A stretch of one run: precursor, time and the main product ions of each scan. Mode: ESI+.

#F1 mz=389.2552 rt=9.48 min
# peak_mz|Abund %
63.9847|17
109.1118|18
139.0390|13
181.1004|12
184.8914|16
211.1553|14
220.1448|13
235.1381|14
277.1422|22
279.1156|14
332.1031|14
345.2342|13
373.2746|15
389.2494|100

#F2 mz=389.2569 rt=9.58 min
# peak_mz|Abund %
121.1030|66
134.0920|75
149.0265|63
177.0867|67
184.9054|58
192.1115|74
203.1065|59
261.1441|100
278.1510|71
280.2363|61
293.2079|66
297.1680|62
305.1190|61
387.2440|99

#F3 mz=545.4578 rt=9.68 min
# peak_mz|Abund %
176.1369|14
205.9786|13
210.1844|25
265.1767|15
277.1392|20
345.0718|14
391.3158|19
431.2444|16
482.2597|15
527.4488|37
528.4622|17
543.3696|19
543.4210|37
545.4542|100

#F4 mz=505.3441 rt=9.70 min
# peak_mz|Abund %
207.0364|30
223.0938|30
235.1287|54
253.8866|29
260.1600|29
286.3224|31
293.1695|29
301.2123|29
377.3461|31
395.2384|45
407.2390|31
502.4861|34
503.3237|100
503.3951|80

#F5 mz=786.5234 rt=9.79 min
# peak_mz|Abund %
189.0856|49
226.9527|90
346.1556|48
362.9248|62
430.9024|99
442.9384|46
466.5304|100
467.5404|47
524.3313|46
589.3892|46
727.5101|53
731.5079|54
783.4970|62
784.5358|68

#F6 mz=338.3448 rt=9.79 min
# peak_mz|Abund %
107.0838|55
112.0799|65
134.9713|58
136.1091|59
143.0908|45
171.0050|47
209.0837|53
218.8688|68
249.0482|64
275.1609|100
279.1653|60
298.3225|49
321.3426|50
336.2474|53

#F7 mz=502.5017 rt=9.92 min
# peak_mz|Abund %
123.1140|55
154.0847|35
181.0790|36
195.1021|40
235.1351|39
245.1217|38
351.2403|38
363.1801|36
437.2369|46
443.3452|45
485.3677|52
500.5197|40
500.5574|51
502.5016|100

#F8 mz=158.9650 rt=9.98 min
# peak_mz|Abund %
130.0616|40
132.0714|52
133.0890|41
142.0668|9
145.0805|45
146.0842|100

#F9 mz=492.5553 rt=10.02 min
# peak_mz|Abund %
109.1017|2
181.0848|2
242.2847|2
263.1240|2
265.1253|2
270.3169|6
430.2758|2
475.3443|2
489.2958|2
490.2733|2
490.3183|3
490.4381|2
490.5342|4
492.5497|100

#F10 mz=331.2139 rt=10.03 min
# peak_mz|Abund %
107.0862|54
119.0866|38
123.1156|37
137.1308|51
151.1492|100
163.0394|34
216.0809|41
217.1179|33
271.1418|44
273.1645|36
283.2467|32
313.1964|38
314.2823|38
329.1927|63

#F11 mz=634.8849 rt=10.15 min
# peak_mz|Abund %
181.0848|14
226.9528|100
294.9403|25
331.2051|14
362.9254|60
363.9290|15
391.3244|16
430.9144|54
498.8983|18
566.8794|15
631.4792|14
631.5621|21
632.5573|15
633.3641|15

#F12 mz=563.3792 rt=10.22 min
# peak_mz|Abund %
158.9652|20
226.9527|100
277.1415|19
282.3087|19
284.2897|15
445.3554|16
520.5821|18
560.5292|17
561.3204|16
561.3584|17
561.3892|18
561.4448|20
561.5099|18
563.3760|77

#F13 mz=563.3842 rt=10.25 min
# peak_mz|Abund %
158.9657|26
226.9512|100
285.3009|17
503.3721|21
515.4385|17
520.5797|27
560.4406|21
560.4792|14
560.5099|19
561.3300|29
561.3678|27
561.4003|26
561.4117|21
561.8567|17

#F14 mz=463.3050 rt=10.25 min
# peak_mz|Abund %
122.0579|19
136.1097|22
167.0671|18
203.0360|20
242.2832|19
277.1367|22
352.1674|25
374.3652|18
391.2540|30
403.3423|19
405.2204|28
461.2855|29
461.3476|42
463.3043|100

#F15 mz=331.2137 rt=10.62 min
# peak_mz|Abund %
95.0860|15
121.1006|16
122.0992|13
137.0932|14
139.1118|12
164.0801|13
173.1355|11
201.2439|16
216.1301|11
240.2691|9
259.1564|11
289.1758|9
329.1969|29
331.2096|100

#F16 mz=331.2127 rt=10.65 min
# peak_mz|Abund %
119.0781|60
124.0485|100
135.0980|76
160.0985|68
184.1094|92
217.0770|66
219.1478|78
250.1415|48
259.1361|64
259.1585|50
273.1363|42
298.1276|56
313.1978|62
329.1847|52

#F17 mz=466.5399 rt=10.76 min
# peak_mz|Abund %
123.0452|7
123.1180|6
140.1167|4
195.0669|5
209.0473|5
210.1914|4
286.3106|4
311.1820|5
332.1556|4
333.2811|4
463.2997|11
463.3749|5
464.3036|19
466.5356|100

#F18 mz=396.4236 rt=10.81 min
# peak_mz|Abund %
108.8873|11
123.0797|10
153.0535|10
158.1530|21
169.0427|10
172.1684|100
173.1708|20
200.2030|10
222.0870|12
240.2687|10
253.1449|11
294.1791|11
352.7522|10
394.3347|11

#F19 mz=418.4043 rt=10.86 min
# peak_mz|Abund %
107.0815|51
121.1003|51
127.0393|55
158.9625|57
195.0656|51
205.0733|52
209.1926|59
229.8358|60
291.1415|62
293.1355|55
357.2973|52
361.2662|100
371.2496|55
416.2765|66

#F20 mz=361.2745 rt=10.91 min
# peak_mz|Abund %
94.0688|29
101.0839|22
122.9828|21
123.0313|21
136.1114|28
158.9657|35
221.1539|24
226.9472|38
259.1756|22
305.2089|21
313.2027|21
342.2893|21
359.2480|37
361.2715|100

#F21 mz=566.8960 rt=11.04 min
# peak_mz|Abund %
158.9616|19
226.9512|100
227.9550|7
257.2679|6
269.3033|8
284.2947|22
370.1944|6
437.2281|7
464.5157|10
533.3597|6
563.3781|19
564.3612|9
564.3922|7
565.3625|12

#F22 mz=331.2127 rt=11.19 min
# peak_mz|Abund %
123.0779|9
131.9593|9
159.0886|13
171.1199|11
173.0756|11
183.0964|9
193.1003|13
197.8814|10
212.1083|9
216.1568|11
231.1240|9
273.1079|9
276.0966|10
331.2078|100

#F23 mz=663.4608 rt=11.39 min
# peak_mz|Abund %
125.1043|19
157.0989|20
158.9640|22
226.9687|30
227.9574|28
311.2917|19
489.3579|21
495.2647|54
551.3294|100
552.3277|33
553.3262|19
576.7018|19
607.3898|88
661.4446|23

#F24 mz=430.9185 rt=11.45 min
# peak_mz|Abund %
90.9792|24
158.9636|100
171.1166|13
221.1506|10
244.0940|10
271.7834|10
293.1746|10
303.1393|10
315.1955|10
331.1501|11
385.2434|10
389.2189|11
415.2894|11
429.2567|23

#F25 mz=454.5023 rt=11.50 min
# peak_mz|Abund %
109.1038|31
174.0196|31
226.2536|67
227.2611|38
254.2851|100
258.2831|36
275.1366|31
293.1350|30
298.1639|36
389.3030|36
389.7940|29
394.4330|31
436.4840|35
438.4869|32

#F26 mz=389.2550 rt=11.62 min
# peak_mz|Abund %
136.0862|6
149.0155|7
178.9802|6
225.9516|10
231.8539|7
249.1241|7
275.1701|8
289.1458|12
291.1564|6
291.1903|7
331.1614|7
387.2382|9
387.2953|7
389.2502|100

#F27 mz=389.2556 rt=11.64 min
# peak_mz|Abund %
184.9819|8
221.1583|7
277.1486|7
289.1597|8
303.1948|8
315.1732|7
331.2316|7
349.1309|7
362.7386|7
373.1693|11
387.1710|8
387.2405|10
387.2910|10
389.2509|100

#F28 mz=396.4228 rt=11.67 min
# peak_mz|Abund %
109.1022|12
110.0982|12
123.1117|11
133.0001|12
191.1287|11
195.0645|12
225.1426|12
237.1156|11
253.1438|11
284.2950|22
285.3084|13
298.3157|23
378.4031|15
396.4218|100

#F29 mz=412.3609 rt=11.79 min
# peak_mz|Abund %
109.1008|8
121.0680|7
134.1151|9
137.0585|8
172.1813|7
187.1451|8
256.2525|7
291.9211|7
305.2095|8
327.2252|7
328.2305|8
342.2017|8
345.2424|8
412.3583|100

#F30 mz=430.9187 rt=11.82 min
# peak_mz|Abund %
123.0973|7
158.9635|75
177.0541|6
226.9499|100
227.9497|7
293.0738|6
293.1522|6
361.0714|7
373.3064|7
415.3156|6
428.3162|6
429.2584|14
429.2704|11
429.3250|10

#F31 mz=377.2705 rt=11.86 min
# peak_mz|Abund %
106.9562|25
163.1458|24
229.0495|22
231.0056|23
263.1514|25
297.1023|26
311.1568|26
317.2136|24
319.1801|43
329.1500|22
334.2068|25
359.2233|23
375.2426|100
375.2976|23

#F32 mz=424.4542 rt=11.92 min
# peak_mz|Abund %
137.0947|19
149.1309|25
154.1579|36
155.1083|19
160.9682|26
172.1689|100
179.0640|21
203.1049|22
239.0874|26
274.2126|22
293.1885|20
296.3338|21
319.1857|25
339.3843|22

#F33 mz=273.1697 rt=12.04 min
# peak_mz|Abund %
105.0443|75
123.0823|82
123.1308|67
135.0045|84
159.0659|67
171.0885|75
176.0999|82
177.1289|98
185.1191|73
186.1279|100
225.0816|65
227.8914|80
254.1885|73
266.1728|67

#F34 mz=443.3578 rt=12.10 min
# peak_mz|Abund %
89.9825|65
98.0971|69
106.9546|70
161.0563|64
235.1058|74
295.1855|62
298.3057|70
306.0559|62
317.2115|68
354.4087|72
395.7199|66
399.2318|100
412.7428|64
441.3420|62

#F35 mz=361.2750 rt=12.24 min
# peak_mz|Abund %
90.9747|30
123.1157|35
158.9684|100
160.1149|36
226.9480|32
226.9795|28
235.0942|32
247.1650|33
265.1130|42
273.9418|43
301.1391|46
302.1438|31
302.1750|29
312.7849|31

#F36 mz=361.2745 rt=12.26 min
# peak_mz|Abund %
122.1017|34
151.1516|37
158.9660|100
188.9876|37
231.2694|34
249.1776|27
267.0473|29
279.1479|28
291.2244|37
303.1614|34
331.1470|30
333.2112|30
338.7238|33
359.2446|52

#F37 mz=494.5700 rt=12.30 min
# peak_mz|Abund %
123.1227|2
158.9659|8
200.1061|2
219.1001|2
226.9522|9
254.2896|5
295.1929|3
321.2056|5
427.3100|5
433.2822|2
452.4825|3
478.5315|2
492.3303|5
494.5684|100

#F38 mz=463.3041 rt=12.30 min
# peak_mz|Abund %
147.1101|15
158.9664|16
195.0923|15
221.1213|15
237.1115|17
345.1700|15
373.2810|15
389.2551|22
403.2259|19
460.4113|16
461.2809|34
461.3153|47
461.3587|24
463.3039|100

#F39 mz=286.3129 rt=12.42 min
# peak_mz|Abund %
158.0735|36
158.1036|27
172.1134|32
175.1031|30
190.1605|33
198.1223|35
224.1422|40
226.1282|41
229.0981|26
240.2418|34
241.2331|30
244.1043|30
268.1706|29
284.3269|100

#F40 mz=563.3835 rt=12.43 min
# peak_mz|Abund %
158.9629|49
226.9517|100
282.3108|11
284.2950|21
335.1819|8
351.2126|8
511.5610|11
520.5787|9
560.4417|13
561.2810|10
561.3355|17
561.3547|15
561.4536|13
563.3768|57

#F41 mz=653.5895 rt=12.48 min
# peak_mz|Abund %
126.1319|31
158.9642|100
226.9485|93
242.9268|64
243.9389|59
276.1342|31
307.1556|31
313.1831|33
391.3209|30
429.2447|35
536.3696|31
585.9166|36
650.4518|37
651.5585|52

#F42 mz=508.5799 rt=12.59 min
# peak_mz|Abund %
109.0966|26
223.0997|27
233.1084|29
254.2959|27
275.1592|28
375.3672|27
399.3188|33
421.2217|35
442.3202|29
467.3458|28
505.3242|100
505.5296|27
506.3277|94
506.5218|47

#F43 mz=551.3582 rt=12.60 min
# peak_mz|Abund %
193.0933|30
237.1002|28
240.2641|33
248.2401|28
254.2821|70
256.2607|54
273.1160|29
282.3120|100
521.7744|29
536.5106|30
548.3984|30
549.3565|68
549.4131|38
549.5359|33

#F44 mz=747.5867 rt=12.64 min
# peak_mz|Abund %
137.0610|23
158.9681|36
169.1911|27
226.9505|38
267.1355|25
376.2623|25
430.9056|56
522.5934|48
523.5899|25
679.4640|27
744.6148|47
745.5597|100
745.6720|30
745.7735|25

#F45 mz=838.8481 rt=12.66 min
# peak_mz|Abund %
226.9495|27
279.0789|8
294.9459|13
297.0913|17
362.9216|46
363.9328|13
409.2223|25
430.9120|100
498.8960|27
499.9425|12
522.5881|17
523.5920|11
566.8818|13
836.7393|10

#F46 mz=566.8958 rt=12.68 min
# peak_mz|Abund %
158.9627|38
226.9495|100
227.9516|10
254.2842|14
280.1440|7
282.3114|24
283.3190|11
284.2944|13
294.9428|9
520.5936|8
563.3718|13
564.3740|21
564.5970|19
565.3454|19

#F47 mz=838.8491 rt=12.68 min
# peak_mz|Abund %
158.9661|18
226.9471|53
279.0828|17
281.1043|12
297.0931|56
336.1432|12
362.9203|51
363.9279|15
430.9109|100
498.8947|24
522.5831|15
523.5999|19
566.8838|13
702.8674|13

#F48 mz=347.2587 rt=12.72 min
# peak_mz|Abund %
105.0705|100
117.0325|88
129.0484|76
137.0603|73
150.1249|74
190.0197|78
213.0068|92
234.1590|78
273.1073|78
285.1345|69
289.1988|71
291.1397|90
319.1016|73
345.1586|80

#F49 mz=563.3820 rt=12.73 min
# peak_mz|Abund %
158.9627|25
226.9502|100
267.1203|10
282.3180|14
284.2980|11
520.5844|7
540.3217|7
548.5839|7
561.3648|16
561.4105|9
561.4285|9
561.4534|7
561.4680|8
563.3766|58

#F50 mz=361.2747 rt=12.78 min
# peak_mz|Abund %
90.9770|77
103.0996|38
107.0803|33
123.0431|35
123.0806|36
158.9668|100
159.0014|35
168.0103|39
169.0258|36
233.0841|35
275.2054|36
294.1948|40
345.2103|35
361.2750|57

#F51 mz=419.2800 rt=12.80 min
# peak_mz|Abund %
150.9390|21
159.9765|21
199.0989|29
219.1378|22
273.1024|21
293.1544|22
349.1883|25
349.2014|34
357.3146|22
360.1836|21
363.2650|25
417.2543|100
417.3024|59
417.3560|28

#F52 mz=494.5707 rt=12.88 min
# peak_mz|Abund %
158.9642|32
166.0571|6
226.9499|10
254.2831|9
261.1858|6
268.2976|8
270.2769|5
297.0992|6
383.8318|6
388.0313|6
389.4402|5
464.5240|6
492.3226|7
494.5641|100

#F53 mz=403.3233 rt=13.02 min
# peak_mz|Abund %
191.0667|53
203.0293|54
211.0972|52
247.2076|68
284.1575|56
289.1619|54
307.1485|85
331.2307|64
333.2736|57
339.2419|56
343.2530|56
345.1784|94
347.1766|94
401.2646|100

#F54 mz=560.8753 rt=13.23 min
# peak_mz|Abund %
163.1077|20
173.1042|20
186.1223|20
220.9284|31
226.9495|29
252.1678|20
288.9219|100
288.9796|20
330.8422|24
356.9046|27
424.8968|28
439.1390|21
505.2834|18
516.7977|18

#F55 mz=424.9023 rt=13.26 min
# peak_mz|Abund %
170.9239|28
200.0367|28
205.1161|28
214.9138|100
232.9276|45
233.9227|29
239.9045|27
250.9012|36
295.1970|27
310.1237|27
311.2324|26
335.1562|26
361.3834|27
423.1893|27

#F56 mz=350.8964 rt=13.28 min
# peak_mz|Abund %
118.9959|51
214.9179|63
232.9290|100
250.9388|42
279.1436|43
288.0662|45
289.1415|48
289.9001|44
295.8817|43
331.1909|48
333.8788|44
337.0396|67
349.1596|97
349.1940|62

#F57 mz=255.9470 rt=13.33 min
# peak_mz|Abund %
111.0267|42
140.9180|74
149.1005|37
158.9283|45
159.0783|38
170.9278|86
175.1080|48
176.9369|46
186.9198|100
202.9315|41
204.9317|42
214.9184|57
217.0411|45
250.9396|37

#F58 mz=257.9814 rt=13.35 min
# peak_mz|Abund %
125.0198|36
136.9219|66
140.9156|100
158.9257|60
174.1744|44
174.9739|36
177.9491|40
186.9190|57
194.8965|37
197.9625|40
206.9482|40
214.9184|36
216.9406|41
225.0070|37

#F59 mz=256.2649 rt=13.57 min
# peak_mz|Abund %
112.8777|52
115.9198|62
121.1003|49
135.0497|56
139.1021|50
151.0115|47
157.0510|47
157.9903|49
160.9437|61
160.9740|53
183.9127|100
214.9112|52
216.9361|47
224.1294|51

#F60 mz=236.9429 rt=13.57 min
# peak_mz|Abund %
128.0712|53
134.9403|62
136.9215|100
163.1022|52
166.9547|44
168.1148|60
170.9211|47
177.9027|53
199.9102|53
201.1136|59
211.8641|66
218.8714|46
218.9391|51
234.9394|58

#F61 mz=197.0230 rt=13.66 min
# peak_mz|Abund %
96.9428|38
106.9891|90
115.0068|38
115.9586|41
116.9773|93
117.9368|37
120.9517|70
123.9582|40
128.9518|40
138.9565|54
141.0861|46
156.9725|100
173.0832|42
174.9833|74

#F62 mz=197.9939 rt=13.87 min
# peak_mz|Abund %
104.0290|7
113.9656|23
120.9541|54
121.9566|25
134.9485|29
138.9507|72
139.9496|29
140.9497|34
156.9668|47
158.9682|43
165.0047|18
174.9735|100
175.9707|31
176.9781|26

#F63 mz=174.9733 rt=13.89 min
# peak_mz|Abund %
95.0220|41
100.9539|41
116.9854|49
120.9417|41
120.9582|45
121.0743|36
122.9519|41
136.9417|37
136.9837|44
138.9547|43
156.9609|100
157.9706|33
158.0757|9
158.9528|18

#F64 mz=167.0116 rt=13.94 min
# peak_mz|Abund %
87.9394|37
107.9939|100
124.0754|33
136.9276|27
152.9501|31

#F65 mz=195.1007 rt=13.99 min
# peak_mz|Abund %
120.9483|27
123.9582|39
124.9418|27
135.1333|8
138.9580|45
140.1066|22
153.9390|29
155.8986|26
156.9633|100
156.9965|33
164.9482|33
174.9800|29

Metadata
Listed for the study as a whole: Acropora, Porites
Mass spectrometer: maXis
Run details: extract: 70% methanol; material: coral or algae tissue disc; method: maXis qTOF positive mode; health: black reef (iron enriched)
Data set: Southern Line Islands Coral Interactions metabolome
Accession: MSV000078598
